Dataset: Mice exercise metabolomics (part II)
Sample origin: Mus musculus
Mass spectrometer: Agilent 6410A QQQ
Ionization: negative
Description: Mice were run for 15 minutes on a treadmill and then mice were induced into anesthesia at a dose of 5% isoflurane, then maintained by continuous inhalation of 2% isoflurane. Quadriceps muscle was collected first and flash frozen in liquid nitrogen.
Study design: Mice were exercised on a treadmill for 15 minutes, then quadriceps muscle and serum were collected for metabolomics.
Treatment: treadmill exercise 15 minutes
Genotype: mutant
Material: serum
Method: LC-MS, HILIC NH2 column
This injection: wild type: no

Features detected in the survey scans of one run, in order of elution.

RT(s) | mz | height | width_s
196 | 381.372 | 1.3e3 | 13
196 | 177.042 | 1.1e3 | 45
196 | 330.980 | 1.1e3 | 52
196 | 820.554 | 1.1e3 | 17
196 | 238.086 | 9.4e2 | 9
196 | 223.083 | 9.4e2 | 26
196 | 439.378 | 8.9e2 | 11
196 | 848.529 | 8.8e2 | 5
196 | 250.145 | 8.7e2 | 7
197 | 509.217 | 3.0e3 | 10
197 | 794.545 | 2.0e3 | 19
197 | 178.066 | 9.2e2 | 27
198 | 367.358 | 3.9e3 | 11
198 | 176.046 | 2.5e3 | 67
198 | 641.464 | 2.0e3 | 11
198 | 197.808 | 1.9e3 | 48
198 | 868.569 | 1.4e3 | 23
198 | 677.442 | 1.4e3 | 12
198 | 394.975 | 1.1e3 | 22
198 | 365.172 | 8.8e2 | 10
199 | 569.253 | 3.4e3 | 10
199 | 222.099 | 1.6e3 | 28
199 | 425.361 | 1.2e3 | 13
199 | 268.150 | 1.0e3 | 11
200 | 383.143 | 2.7e3 | 11
200 | 134.074 | 2.1e3 | 30
200 | 165.076 | 9.8e2 | 49
201 | 249.034 | 2.7e3 | 26
201 | 130.993 | 1.9e3 | 42
201 | 353.342 | 1.4e3 | 12
201 | 274.056 | 1.3e3 | 28
201 | 335.197 | 1.1e3 | 14
201 | 411.350 | 8.8e2 | 14
202 | 399.119 | 1.5e3 | 9
203 | 365.342 | 2.0e3 | 11
203 | 397.331 | 1.3e3 | 15
203 | 303.201 | 1.2e3 | 7
203 | 337.202 | 1.1e3 | 9
203 | 353.198 | 9.8e2 | 9
203 | 263.121 | 9.2e2 | 17
203 | 136.892 | 8.8e2 | 31
204 | 280.984 | 1.5e3 | 16
205 | 390.268 | 3.7e3 | 10
205 | 258.075 | 3.0e3 | 33
205 | 339.325 | 3.0e3 | 13
205 | 555.239 | 2.5e3 | 11
205 | 272.057 | 1.4e3 | 29
205 | 211.065 | 1.0e3 | 32
206 | 369.126 | 3.4e3 | 10
206 | 367.106 | 3.2e3 | 14
206 | 527.394 | 1.3e3 | 13
206 | 485.135 | 9.7e2 | 8
206 | 491.230 | 9.1e2 | 8
206 | 534.271 | 8.1e2 | 11
207 | 242.078 | 1.3e3 | 35
207 | 321.186 | 1.2e3 | 10
207 | 184.018 | 1.2e3 | 18
207 | 248.040 | 9.7e2 | 9
207 | 437.220 | 8.4e2 | 10
208 | 251.132 | 2.5e3 | 13
208 | 307.174 | 1.9e3 | 10
208 | 417.074 | 9.7e2 | 24
208 | 563.369 | 8.2e2 | 11
209 | 218.035 | 1.9e3 | 15
209 | 260.073 | 1.1e3 | 35
209 | 199.803 | 9.7e2 | 13
209 | 494.968 | 9.0e2 | 17
210 | 388.252 | 2.0e3 | 10
210 | 291.200 | 8.4e2 | 9
211 | 383.317 | 1.2e3 | 12
211 | 513.374 | 8.5e2 | 11
211 | 924.567 | 8.0e2 | 19
212 | 967.515 | 2.1e3 | 16
212 | 275.167 | 1.9e3 | 12
212 | 535.340 | 1.9e3 | 13
212 | 219.045 | 1.3e3 | 32
213 | 237.117 | 2.2e3 | 14
213 | 275.170 | 1.9e3 | 11
213 | 271.086 | 1.2e3 | 65
214 | 312.298 | 2.3e3 | 13
214 | 369.300 | 1.4e3 | 17
214 | 335.291 | 1.1e3 | 8
214 | 644.961 | 8.1e2 | 51
215 | 193.056 | 2.6e3 | 79
215 | 323.176 | 2.1e3 | 18
215 | 357.280 | 1.8e3 | 11
215 | 362.238 | 1.4e3 | 10
215 | 85.031 | 1.1e3 | 25
215 | 151.060 | 8.5e2 | 33
215 | 340.206 | 8.4e2 | 10
215 | 322.168 | 8.2e2 | 12
216 | 485.347 | 1.3e3 | 20
216 | 923.561 | 1.1e3 | 16
216 | 970.524 | 9.0e2 | 15
216 | 383.321 | 8.4e2 | 5
217 | 223.102 | 3.6e3 | 13
217 | 177.045 | 9.6e2 | 10
217 | 211.068 | 9.2e2 | 5
218 | 235.181 | 1.7e3 | 38
218 | 367.230 | 1.6e3 | 10
